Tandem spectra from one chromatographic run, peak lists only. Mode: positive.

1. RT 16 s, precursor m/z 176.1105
- (70.072 100)
- (84.088 7)
- (86.066 5)
- (87.050 7)
- (98.065 16)
- (113.076 35)
- (114.059 6)
- (116.076 9)
- (130.102 5)
- (159.083 11)

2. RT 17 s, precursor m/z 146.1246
- (67.062 3)
- (84.050 58)
- (84.087 100)
- (85.089 6)
- (87.050 22)
- (130.090 4)
- (133.041 3)
- (146.123 13)

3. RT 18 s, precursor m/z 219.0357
- (101.014 48)
- (119.024 91)
- (129.008 64)
- (131.024 36)
- (137.035 29)
- (143.025 24)
- (147.019 100)
- (161.034 32)
- (162.998 49)
- (190.991 22)

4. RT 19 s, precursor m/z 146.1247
- (67.060 4)
- (84.051 47)
- (84.086 100)
- (85.035 4)
- (85.091 3)
- (86.100 5)
- (87.048 14)
- (102.096 12)
- (130.090 6)
- (146.124 7)

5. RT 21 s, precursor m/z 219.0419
- (101.013 62)
- (119.023 87)
- (129.008 77)
- (131.022 37)
- (137.034 34)
- (143.023 35)
- (147.018 100)
- (161.034 42)
- (162.998 35)
- (190.992 18)

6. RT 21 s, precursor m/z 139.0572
- (66.041 6)
- (93.050 100)
- (94.054 9)
- (95.065 19)
- (105.009 7)
- (110.039 16)
- (119.040 24)
- (121.044 68)
- (137.050 31)
- (139.055 14)

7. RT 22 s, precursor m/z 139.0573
- (93.050 100)
- (94.050 10)
- (95.066 29)
- (96.072 7)
- (110.041 21)
- (119.040 25)
- (121.044 55)
- (122.047 6)
- (137.050 40)
- (139.055 18)

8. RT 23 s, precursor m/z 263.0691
- (119.024 71)
- (129.009 65)
- (131.023 62)
- (143.024 51)
- (147.018 100)
- (155.024 68)
- (161.034 58)
- (173.033 86)
- (190.993 63)
- (218.988 61)

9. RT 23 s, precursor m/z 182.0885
- (91.060 100)
- (95.055 39)
- (105.050 18)
- (107.054 15)
- (119.054 53)
- (123.049 43)
- (131.024 12)
- (136.081 74)
- (147.049 10)
- (149.034 11)

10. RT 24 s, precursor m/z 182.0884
- (91.060 100)
- (95.054 36)
- (105.051 11)
- (107.054 18)
- (119.054 51)
- (123.049 47)
- (131.023 7)
- (136.080 71)
- (147.049 7)
- (149.033 8)

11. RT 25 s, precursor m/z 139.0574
- (82.045 6)
- (93.050 100)
- (94.048 10)
- (95.065 16)
- (110.040 32)
- (119.040 29)
- (120.041 6)
- (121.044 62)
- (137.051 53)
- (139.054 16)

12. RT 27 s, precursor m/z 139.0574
- (66.041 5)
- (92.031 5)
- (93.050 100)
- (94.048 9)
- (95.066 12)
- (110.040 28)
- (119.040 27)
- (121.045 62)
- (137.051 55)
- (139.055 17)

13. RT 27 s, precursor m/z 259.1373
- (84.087 100)
- (86.102 14)
- (130.054 14)
- (142.055 15)
- (144.057 13)
- (162.065 15)
- (168.106 15)
- (170.086 19)
- (195.117 62)
- (213.128 57)

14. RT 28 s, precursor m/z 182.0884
- (91.060 100)
- (92.062 7)
- (95.055 37)
- (105.050 13)
- (107.054 22)
- (118.070 7)
- (119.054 68)
- (123.048 47)
- (136.080 68)
- (147.049 8)

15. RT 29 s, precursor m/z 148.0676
- (61.019 6)
- (84.051 100)
- (84.087 91)
- (85.034 9)
- (85.054 6)
- (85.089 8)
- (86.998 6)
- (105.009 11)
- (123.020 7)
- (146.037 6)

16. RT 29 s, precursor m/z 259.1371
- (84.086 100)
- (86.101 16)
- (114.061 11)
- (132.106 18)
- (142.054 12)
- (168.106 21)
- (170.085 15)
- (195.117 50)
- (213.126 35)
- (254.058 19)

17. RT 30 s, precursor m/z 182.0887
- (91.060 100)
- (95.055 42)
- (105.049 13)
- (107.054 16)
- (118.070 7)
- (119.054 55)
- (123.049 49)
- (136.080 65)
- (147.048 7)
- (148.045 7)

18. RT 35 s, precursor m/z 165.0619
- (77.045 14)
- (84.965 18)
- (91.059 20)
- (95.055 100)
- (103.061 12)
- (105.050 43)
- (119.055 21)
- (123.050 18)
- (124.051 8)
- (149.049 10)

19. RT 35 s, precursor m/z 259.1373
- (84.087 100)
- (86.102 12)
- (114.060 11)
- (130.057 8)
- (142.054 11)
- (162.064 6)
- (168.106 15)
- (170.085 21)
- (195.117 48)
- (213.127 42)

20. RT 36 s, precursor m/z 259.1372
- (84.050 7)
- (84.086 100)
- (86.103 12)
- (130.054 9)
- (132.108 6)
- (142.054 14)
- (168.106 15)
- (170.085 18)
- (195.117 42)
- (213.127 34)

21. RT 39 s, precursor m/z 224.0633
- (106.070 4)
- (116.055 14)
- (134.064 20)
- (144.049 18)
- (162.059 100)
- (163.063 4)
- (164.038 8)

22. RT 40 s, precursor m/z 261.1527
- (84.050 12)
- (84.086 100)
- (86.102 55)
- (130.055 24)
- (130.090 11)
- (147.018 11)
- (195.116 17)
- (213.126 16)
- (215.139 13)
- (254.057 23)

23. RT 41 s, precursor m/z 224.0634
- (106.071 5)
- (116.054 10)
- (134.065 18)
- (144.050 16)
- (162.059 100)
- (163.061 4)
- (164.039 7)

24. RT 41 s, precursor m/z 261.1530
- (84.052 13)
- (84.087 100)
- (86.102 60)
- (130.055 30)
- (142.055 12)
- (170.084 12)
- (195.120 25)
- (213.129 16)
- (215.142 12)
- (254.058 15)

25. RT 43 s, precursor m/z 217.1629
- (70.073 7)
- (84.086 100)
- (101.014 6)
- (116.077 14)
- (119.023 7)
- (129.108 17)
- (130.091 24)
- (133.042 6)
- (147.115 14)
- (162.059 7)

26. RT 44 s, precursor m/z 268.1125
- (84.085 5)
- (110.075 6)
- (136.067 100)
- (137.050 14)
- (137.112 19)
- (150.060 8)
- (152.061 21)
- (198.019 5)
- (221.168 28)
- (266.189 12)

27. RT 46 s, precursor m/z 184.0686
- (91.060 12)
- (113.970 11)
- (119.055 6)
- (120.048 8)
- (122.065 6)
- (123.050 6)
- (138.060 7)
- (148.044 100)
- (149.045 8)
- (166.055 20)

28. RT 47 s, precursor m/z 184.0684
- (91.060 11)
- (92.055 6)
- (97.974 9)
- (120.050 5)
- (123.049 6)
- (131.980 6)
- (136.080 7)
- (138.060 14)
- (148.044 100)
- (166.054 15)

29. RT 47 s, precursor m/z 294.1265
- (88.044 31)
- (126.060 27)
- (138.061 100)
- (144.070 39)
- (162.059 15)
- (194.035 14)
- (196.048 22)
- (222.028 29)
- (250.022 14)
- (264.038 16)

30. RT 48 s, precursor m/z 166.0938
- (77.045 5)
- (79.060 4)
- (91.060 8)
- (93.076 7)
- (95.055 4)
- (103.059 77)
- (104.062 6)
- (105.050 13)
- (120.086 100)
- (121.089 6)

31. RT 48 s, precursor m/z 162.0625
- (89.044 42)
- (91.059 13)
- (104.056 14)
- (106.070 24)
- (107.054 29)
- (116.054 100)
- (133.058 19)
- (134.065 56)
- (144.051 40)
- (162.059 54)

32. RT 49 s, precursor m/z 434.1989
- (127.093 50)
- (137.051 41)
- (159.063 38)
- (169.101 100)
- (201.074 96)
- (257.199 38)
- (306.133 35)
- (323.161 82)
- (392.181 55)
- (416.182 44)

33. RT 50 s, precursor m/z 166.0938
- (77.045 4)
- (79.060 5)
- (91.059 8)
- (93.075 6)
- (95.055 5)
- (103.060 77)
- (104.062 5)
- (105.050 11)
- (120.086 100)
- (121.089 7)

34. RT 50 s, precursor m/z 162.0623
- (79.060 23)
- (89.044 59)
- (107.054 39)
- (116.054 100)
- (117.060 27)
- (120.086 22)
- (133.058 23)
- (134.065 58)
- (144.053 41)
- (162.059 57)

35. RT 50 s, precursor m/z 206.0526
- (84.085 10)
- (91.060 9)
- (98.100 9)
- (106.071 14)
- (107.056 10)
- (116.054 44)
- (134.065 37)
- (144.051 25)
- (146.066 10)
- (162.060 100)

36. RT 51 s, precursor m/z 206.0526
- (79.060 8)
- (84.086 10)
- (106.070 7)
- (107.054 9)
- (116.054 38)
- (117.061 15)
- (134.065 57)
- (138.996 7)
- (144.050 32)
- (162.059 100)

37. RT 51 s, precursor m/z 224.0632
- (106.070 4)
- (107.055 3)
- (116.055 13)
- (134.065 21)
- (144.049 16)
- (162.059 100)
- (163.063 7)
- (164.039 8)

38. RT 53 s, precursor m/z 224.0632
- (106.070 5)
- (116.055 13)
- (134.065 22)
- (144.050 20)
- (162.059 100)
- (163.062 7)
- (164.039 8)

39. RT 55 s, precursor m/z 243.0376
- (116.056 6)
- (134.066 19)
- (144.048 12)
- (150.060 6)
- (151.061 6)
- (162.060 100)
- (163.061 8)
- (208.031 15)
- (226.043 19)
- (236.028 7)

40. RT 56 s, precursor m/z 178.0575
- (104.055 15)
- (115.059 8)
- (132.049 20)
- (133.056 15)
- (150.060 100)
- (159.071 12)
- (160.047 10)
- (160.080 29)
- (162.059 15)
- (178.054 10)

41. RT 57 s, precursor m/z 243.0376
- (127.055 8)
- (134.065 26)
- (144.049 8)
- (150.060 9)
- (162.060 100)
- (163.061 12)
- (190.023 11)
- (208.033 16)
- (226.040 14)
- (236.025 8)

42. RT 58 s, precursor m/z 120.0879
- (77.045 29)
- (91.060 37)
- (92.063 7)
- (93.075 9)
- (95.055 34)
- (102.052 12)
- (103.060 100)
- (104.064 8)
- (105.050 74)
- (120.086 24)

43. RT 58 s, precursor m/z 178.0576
- (81.036 11)
- (104.056 11)
- (132.049 20)
- (132.087 6)
- (133.057 10)
- (150.059 100)
- (151.061 8)
- (160.082 15)
- (161.080 6)
- (162.060 10)

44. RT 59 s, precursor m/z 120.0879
- (77.044 23)
- (91.059 42)
- (93.077 5)
- (95.055 42)
- (103.059 100)
- (104.060 7)
- (105.050 66)
- (106.053 10)
- (118.070 6)
- (120.085 14)

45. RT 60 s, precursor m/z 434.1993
- (120.085 16)
- (127.092 22)
- (169.101 100)
- (183.118 15)
- (201.073 55)
- (257.199 26)
- (306.135 25)
- (323.160 48)
- (392.181 49)
- (416.183 21)

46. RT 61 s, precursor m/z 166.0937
- (77.045 4)
- (79.060 5)
- (91.060 8)
- (93.075 6)
- (95.055 5)
- (103.059 74)
- (104.063 5)
- (105.050 11)
- (120.086 100)
- (121.089 6)

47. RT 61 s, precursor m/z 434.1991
- (127.090 29)
- (169.101 100)
- (201.073 72)
- (257.200 18)
- (289.172 16)
- (306.133 20)
- (323.158 40)
- (374.171 20)
- (392.181 30)
- (416.183 22)

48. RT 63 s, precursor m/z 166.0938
- (77.045 4)
- (79.060 6)
- (91.059 8)
- (93.075 7)
- (95.054 5)
- (103.059 75)
- (104.063 5)
- (105.050 12)
- (120.086 100)
- (121.089 7)

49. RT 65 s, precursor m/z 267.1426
- (84.087 8)
- (100.081 6)
- (120.051 21)
- (120.086 100)
- (121.088 6)
- (123.050 15)
- (137.113 7)
- (152.061 52)
- (153.046 17)
- (166.089 19)

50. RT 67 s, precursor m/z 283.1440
- (84.087 10)
- (103.058 14)
- (110.077 7)
- (120.086 100)
- (123.097 6)
- (134.102 6)
- (146.066 15)
- (153.045 11)
- (188.074 11)
- (236.186 12)

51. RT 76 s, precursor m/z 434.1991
- (127.091 39)
- (169.101 100)
- (201.073 64)
- (257.200 21)
- (272.145 22)
- (306.133 17)
- (323.160 39)
- (374.170 21)
- (392.181 37)
- (416.179 20)

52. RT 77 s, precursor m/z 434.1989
- (127.091 33)
- (169.102 100)
- (201.073 70)
- (240.175 17)
- (257.201 18)
- (306.131 20)
- (323.160 29)
- (374.170 17)
- (392.181 40)
- (416.181 20)

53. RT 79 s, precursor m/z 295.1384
- (84.088 12)
- (84.966 5)
- (93.076 8)
- (103.059 6)
- (120.086 100)
- (149.026 8)
- (149.063 7)
- (205.130 5)
- (206.123 27)
- (293.150 6)

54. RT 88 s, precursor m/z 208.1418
- (91.059 4)
- (103.061 6)
- (118.070 10)
- (128.054 49)
- (129.052 5)
- (146.065 100)
- (147.070 6)
- (148.044 11)

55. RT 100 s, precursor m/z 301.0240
- (108.073 19)
- (169.068 7)
- (185.087 45)
- (186.094 100)
- (187.096 11)
- (204.036 10)
- (219.047 11)
- (221.063 56)
- (222.067 8)
- (223.059 15)

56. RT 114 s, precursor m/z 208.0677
- (84.965 4)
- (107.054 6)
- (116.055 7)
- (134.067 4)
- (144.048 39)
- (145.051 5)
- (148.043 15)
- (162.059 100)
- (163.062 7)
- (174.989 9)

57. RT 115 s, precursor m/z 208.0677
- (70.067 3)
- (107.054 4)
- (116.054 11)
- (117.038 3)
- (120.046 4)
- (134.065 5)
- (144.048 47)
- (145.051 4)
- (148.043 9)
- (162.060 100)

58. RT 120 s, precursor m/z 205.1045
- (115.059 23)
- (118.071 94)
- (130.070 22)
- (132.086 21)
- (142.068 29)
- (143.077 61)
- (144.085 48)
- (146.064 100)
- (170.065 22)
- (188.075 18)

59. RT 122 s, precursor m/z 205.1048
- (115.059 17)
- (118.070 100)
- (130.069 15)
- (132.086 21)
- (142.070 25)
- (143.077 45)
- (144.085 35)
- (146.065 97)
- (159.097 23)
- (170.065 19)

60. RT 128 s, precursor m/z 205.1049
- (115.059 22)
- (118.070 100)
- (130.070 20)
- (132.085 31)
- (142.069 25)
- (143.077 54)
- (144.085 44)
- (146.065 89)
- (159.096 19)
- (170.063 14)

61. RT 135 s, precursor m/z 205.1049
- (115.059 18)
- (118.070 97)
- (130.069 21)
- (132.085 29)
- (142.071 21)
- (143.077 46)
- (144.085 42)
- (146.065 100)
- (159.096 17)
- (170.065 17)

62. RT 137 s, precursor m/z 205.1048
- (115.059 19)
- (118.070 100)
- (130.070 18)
- (132.085 34)
- (142.070 23)
- (143.078 51)
- (144.085 48)
- (146.064 98)
- (159.096 16)
- (170.065 17)

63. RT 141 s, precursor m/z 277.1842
- (72.088 9)
- (82.071 15)
- (84.087 15)
- (91.059 32)
- (100.081 100)
- (116.076 30)
- (118.091 95)
- (119.054 25)
- (136.081 78)
- (144.087 9)

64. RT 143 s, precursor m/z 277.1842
- (82.070 12)
- (91.060 13)
- (100.081 100)
- (101.085 7)
- (116.075 26)
- (118.091 71)
- (119.054 17)
- (128.075 7)
- (136.081 98)
- (277.181 9)

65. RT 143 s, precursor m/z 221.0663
- (107.066 21)
- (108.073 64)
- (120.084 6)
- (143.069 6)
- (146.068 10)
- (169.069 8)
- (170.074 7)
- (185.086 67)
- (186.095 100)
- (187.094 7)

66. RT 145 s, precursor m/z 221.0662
- (107.065 28)
- (108.073 90)
- (146.070 13)
- (159.081 7)
- (169.066 11)
- (170.079 7)
- (185.086 100)
- (186.094 88)
- (187.098 11)
- (221.063 17)

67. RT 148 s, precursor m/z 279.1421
- (70.072 4)
- (91.059 21)
- (100.081 11)
- (116.076 22)
- (118.092 7)
- (119.055 22)
- (120.085 6)
- (123.083 15)
- (136.081 100)
- (137.082 5)

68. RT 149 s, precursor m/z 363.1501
- (86.041 25)
- (110.076 9)
- (129.107 9)
- (136.083 13)
- (150.058 7)
- (159.085 7)
- (260.107 39)
- (278.117 45)
- (304.096 100)
- (305.100 21)

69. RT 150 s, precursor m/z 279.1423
- (70.071 7)
- (91.059 16)
- (116.075 24)
- (119.054 17)
- (123.082 4)
- (136.081 100)
- (137.083 7)

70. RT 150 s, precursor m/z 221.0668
- (107.066 18)
- (108.073 80)
- (120.085 4)
- (146.076 3)
- (159.085 12)
- (169.068 6)
- (170.075 10)
- (185.087 76)
- (186.094 100)
- (187.096 5)

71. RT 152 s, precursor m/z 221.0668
- (84.086 4)
- (107.066 31)
- (108.074 62)
- (110.080 6)
- (159.081 7)
- (168.063 5)
- (170.078 9)
- (185.086 76)
- (186.094 100)
- (187.096 5)

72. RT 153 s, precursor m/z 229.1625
- (69.078 7)
- (70.072 27)
- (72.085 5)
- (84.087 9)
- (86.103 65)
- (110.077 6)
- (116.076 100)
- (117.078 4)
- (138.096 4)
- (149.078 4)

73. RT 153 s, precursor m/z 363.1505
- (86.041 11)
- (111.061 5)
- (150.059 4)
- (205.101 4)
- (232.112 7)
- (260.106 31)
- (278.117 43)
- (279.119 5)
- (304.096 100)
- (305.099 12)

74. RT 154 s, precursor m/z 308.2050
- (84.086 27)
- (130.093 15)
- (137.112 100)
- (220.184 18)
- (221.169 30)
- (222.200 16)
- (262.193 27)
- (264.209 48)
- (265.219 12)
- (266.190 37)

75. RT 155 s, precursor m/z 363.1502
- (86.040 16)
- (150.059 5)
- (167.110 7)
- (232.113 7)
- (260.107 28)
- (261.109 4)
- (278.117 41)
- (279.121 7)
- (304.096 100)
- (305.098 12)

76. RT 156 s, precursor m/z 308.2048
- (84.086 18)
- (110.073 10)
- (129.106 9)
- (130.092 11)
- (137.112 100)
- (165.112 9)
- (221.168 39)
- (262.197 11)
- (264.210 61)
- (266.191 32)

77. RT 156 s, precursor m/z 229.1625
- (69.077 7)
- (70.072 28)
- (71.075 4)
- (84.086 4)
- (86.102 71)
- (116.075 100)

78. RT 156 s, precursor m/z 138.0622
- (78.039 36)
- (79.047 28)
- (80.055 4)
- (96.051 28)
- (108.049 12)
- (124.042 9)
- (138.059 100)

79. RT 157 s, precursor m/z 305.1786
- (84.087 27)
- (85.034 18)
- (100.081 100)
- (102.096 17)
- (125.064 40)
- (137.112 47)
- (146.086 36)
- (221.168 20)
- (264.208 36)
- (266.190 22)

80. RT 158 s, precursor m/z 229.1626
- (69.076 7)
- (70.072 36)
- (84.086 4)
- (86.102 68)
- (116.075 100)
- (117.079 4)

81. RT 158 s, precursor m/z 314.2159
- (84.087 6)
- (95.066 8)
- (110.076 100)
- (111.077 5)
- (112.092 4)
- (156.081 34)
- (268.205 48)
- (269.206 6)
- (270.220 6)
- (314.211 50)

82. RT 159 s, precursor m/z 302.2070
- (84.086 37)
- (85.034 47)
- (86.102 36)
- (97.071 21)
- (100.080 100)
- (102.097 38)
- (123.122 26)
- (125.065 69)
- (143.075 38)
- (146.085 22)

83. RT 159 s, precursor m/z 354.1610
- (118.036 15)
- (130.036 16)
- (147.063 100)
- (148.065 9)
- (150.059 9)
- (152.075 21)
- (164.073 10)
- (224.092 23)
- (259.111 12)
- (336.144 9)

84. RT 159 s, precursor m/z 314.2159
- (83.067 4)
- (95.066 7)
- (110.076 100)
- (111.078 4)
- (129.109 3)
- (156.081 30)
- (240.186 4)
- (268.205 41)
- (269.193 6)
- (270.218 5)

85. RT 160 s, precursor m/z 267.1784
- (72.087 5)
- (84.086 6)
- (110.076 6)
- (120.086 6)
- (137.064 100)
- (138.069 11)
- (151.079 4)
- (179.075 7)
- (250.146 21)
- (251.150 5)

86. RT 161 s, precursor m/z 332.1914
- (74.066 22)
- (84.050 24)
- (84.087 21)
- (86.102 51)
- (102.060 42)
- (130.091 100)
- (132.107 40)
- (173.097 44)
- (175.113 31)
- (197.131 20)

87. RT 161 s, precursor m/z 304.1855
- (85.034 57)
- (100.081 61)
- (115.080 20)
- (125.064 100)
- (137.112 32)
- (143.075 43)
- (144.106 20)
- (145.101 14)
- (146.087 18)
- (227.096 19)

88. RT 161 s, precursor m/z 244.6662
- (84.050 20)
- (84.087 47)
- (86.102 19)
- (130.091 37)
- (151.048 27)
- (156.085 31)
- (182.068 100)
- (215.083 22)
- (228.071 19)
- (230.106 27)

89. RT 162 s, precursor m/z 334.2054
- (74.067 20)
- (86.102 25)
- (102.060 32)
- (112.080 24)
- (130.091 100)
- (136.081 20)
- (157.102 22)
- (173.097 28)
- (175.113 40)
- (233.153 23)

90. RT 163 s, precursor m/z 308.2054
- (137.112 100)
- (138.115 10)
- (205.174 6)
- (220.184 11)
- (221.169 42)
- (222.200 7)
- (262.194 16)
- (264.210 60)
- (265.213 9)
- (266.191 35)

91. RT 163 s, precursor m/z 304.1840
- (85.034 62)
- (97.070 24)
- (100.080 15)
- (115.080 28)
- (125.064 100)
- (137.111 27)
- (143.075 44)
- (144.107 17)
- (227.096 19)
- (264.209 17)

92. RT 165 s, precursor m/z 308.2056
- (84.087 10)
- (137.112 100)
- (138.115 8)
- (220.184 11)
- (221.169 42)
- (262.193 15)
- (264.211 64)
- (265.215 9)
- (266.190 36)
- (290.189 8)

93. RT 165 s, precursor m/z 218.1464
- (109.106 4)
- (130.071 4)
- (143.077 9)
- (144.085 100)
- (145.089 18)
- (154.127 16)
- (155.065 5)
- (172.137 5)

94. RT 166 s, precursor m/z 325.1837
- (84.087 27)
- (86.101 42)
- (110.076 75)
- (123.096 34)
- (132.107 26)
- (134.066 39)
- (137.063 30)
- (194.085 43)
- (213.130 30)
- (282.185 100)

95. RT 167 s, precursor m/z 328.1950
- (70.072 11)
- (84.086 12)
- (86.101 13)
- (110.076 80)
- (156.081 12)
- (213.126 13)
- (217.121 22)
- (267.174 8)
- (282.184 100)
- (283.175 10)

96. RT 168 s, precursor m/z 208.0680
- (116.054 10)
- (134.065 17)
- (144.049 23)
- (148.043 5)
- (162.059 100)
- (163.063 7)

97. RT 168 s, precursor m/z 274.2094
- (84.086 17)
- (156.086 23)
- (169.084 15)
- (184.080 19)
- (194.197 21)
- (196.173 57)
- (215.085 28)
- (220.173 31)
- (238.183 71)
- (256.195 100)

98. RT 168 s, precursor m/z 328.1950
- (84.087 17)
- (110.076 73)
- (116.075 11)
- (156.080 11)
- (162.060 41)
- (213.125 15)
- (264.019 11)
- (282.030 14)
- (282.184 100)
- (283.184 18)

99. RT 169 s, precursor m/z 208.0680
- (116.054 14)
- (134.065 17)
- (144.049 25)
- (148.044 6)
- (162.059 100)
- (163.063 6)

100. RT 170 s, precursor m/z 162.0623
- (89.044 31)
- (105.050 5)
- (106.070 7)
- (107.055 13)
- (116.055 100)
- (117.060 10)
- (133.057 8)
- (134.065 34)
- (144.050 65)
- (162.059 44)

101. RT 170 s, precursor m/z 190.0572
- (89.044 9)
- (92.055 7)
- (107.054 5)
- (115.059 5)
- (116.055 47)
- (134.065 36)
- (144.049 64)
- (148.044 19)
- (162.059 100)
- (163.062 8)

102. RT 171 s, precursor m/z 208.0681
- (116.054 14)
- (134.065 18)
- (144.049 26)
- (148.044 8)
- (162.059 100)
- (163.062 7)

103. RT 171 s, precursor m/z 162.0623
- (89.044 39)
- (106.070 6)
- (107.054 13)
- (116.054 100)
- (117.059 10)
- (133.057 7)
- (134.065 38)
- (144.049 65)
- (145.053 6)
- (162.059 44)

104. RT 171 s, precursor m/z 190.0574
- (89.044 11)
- (92.055 9)
- (106.070 5)
- (107.054 4)
- (116.054 55)
- (134.065 40)
- (144.049 55)
- (148.044 19)
- (162.059 100)
- (163.062 6)

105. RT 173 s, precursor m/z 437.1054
- (162.059 25)
- (163.063 4)
- (190.054 3)
- (208.064 6)
- (230.046 100)
- (231.049 12)
- (264.021 5)
- (282.032 15)

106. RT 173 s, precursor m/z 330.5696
- (162.060 100)
- (163.063 9)
- (210.048 7)
- (220.032 8)
- (238.042 13)
- (246.011 7)
- (254.037 7)
- (256.052 14)
- (264.021 17)
- (282.032 38)

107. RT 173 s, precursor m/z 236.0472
- (116.053 9)
- (134.066 12)
- (144.049 17)
- (148.045 7)
- (161.050 8)
- (162.059 100)
- (174.027 7)
- (178.054 8)
- (208.008 8)
- (210.049 9)

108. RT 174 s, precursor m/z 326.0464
- (110.075 19)
- (162.059 100)
- (213.127 18)
- (233.039 70)
- (246.046 46)
- (260.026 23)
- (261.035 52)
- (279.999 69)
- (295.025 33)
- (308.029 32)

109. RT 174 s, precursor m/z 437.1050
- (158.100 3)
- (162.059 33)
- (163.064 4)
- (190.054 4)
- (208.065 5)
- (230.046 100)
- (231.050 12)
- (231.117 4)
- (264.022 7)
- (282.031 16)

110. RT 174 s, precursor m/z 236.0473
- (116.054 9)
- (134.064 20)
- (144.050 13)
- (161.053 15)
- (162.060 100)
- (163.062 11)
- (202.021 10)
- (210.046 14)
- (219.153 12)
- (220.032 13)

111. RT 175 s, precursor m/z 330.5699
- (162.060 100)
- (163.062 9)
- (210.049 11)
- (220.032 11)
- (228.059 9)
- (238.043 13)
- (254.037 7)
- (256.052 14)
- (264.021 16)
- (282.033 38)

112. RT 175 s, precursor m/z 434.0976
- (162.059 59)
- (163.061 4)
- (190.054 9)
- (208.064 14)
- (225.078 4)
- (230.046 100)
- (246.012 4)
- (264.021 13)
- (282.033 26)
- (300.041 5)

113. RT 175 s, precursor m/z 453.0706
- (86.102 59)
- (162.059 76)
- (190.054 16)
- (208.064 27)
- (245.116 14)
- (245.190 100)
- (256.054 17)
- (264.020 20)
- (282.033 55)
- (300.044 14)

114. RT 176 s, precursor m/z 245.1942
- (69.077 8)
- (84.086 8)
- (86.102 100)
- (155.123 6)
- (162.059 46)
- (192.036 7)
- (210.048 10)
- (220.032 7)
- (228.056 9)
- (238.043 13)

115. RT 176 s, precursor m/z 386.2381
- (95.066 6)
- (110.076 72)
- (112.090 5)
- (156.082 31)
- (157.085 4)
- (340.226 54)
- (341.225 14)
- (342.238 7)
- (384.214 5)
- (386.232 100)

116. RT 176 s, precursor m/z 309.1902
- (98.064 11)
- (107.054 65)
- (110.076 17)
- (116.075 16)
- (126.095 16)
- (149.065 12)
- (162.059 11)
- (206.122 100)
- (207.126 11)
- (292.158 67)

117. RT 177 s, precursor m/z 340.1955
- (110.077 26)
- (120.085 30)
- (121.081 25)
- (129.107 16)
- (136.079 15)
- (147.059 100)
- (162.060 23)
- (163.090 17)
- (235.130 24)
- (322.178 19)

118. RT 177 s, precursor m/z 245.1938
- (69.076 10)
- (84.087 15)
- (86.102 100)
- (102.096 27)
- (123.120 11)
- (155.124 20)
- (162.058 42)
- (220.032 10)
- (228.057 10)
- (238.041 12)

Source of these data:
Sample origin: Mus musculus
MS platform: impact
Preparation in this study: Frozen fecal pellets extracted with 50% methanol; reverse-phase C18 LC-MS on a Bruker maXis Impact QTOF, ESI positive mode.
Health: Chagas disease (infected)
Method: LC-MS C18 positive ESI, maXis Impact
Infection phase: post
Extract: 50% methanol
Latitude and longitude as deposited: 32.84 N, 117.26 W
Treatment: Trypanosoma cruzi infection (CL+Luc)
Time: day 24 post-infection
Material: feces
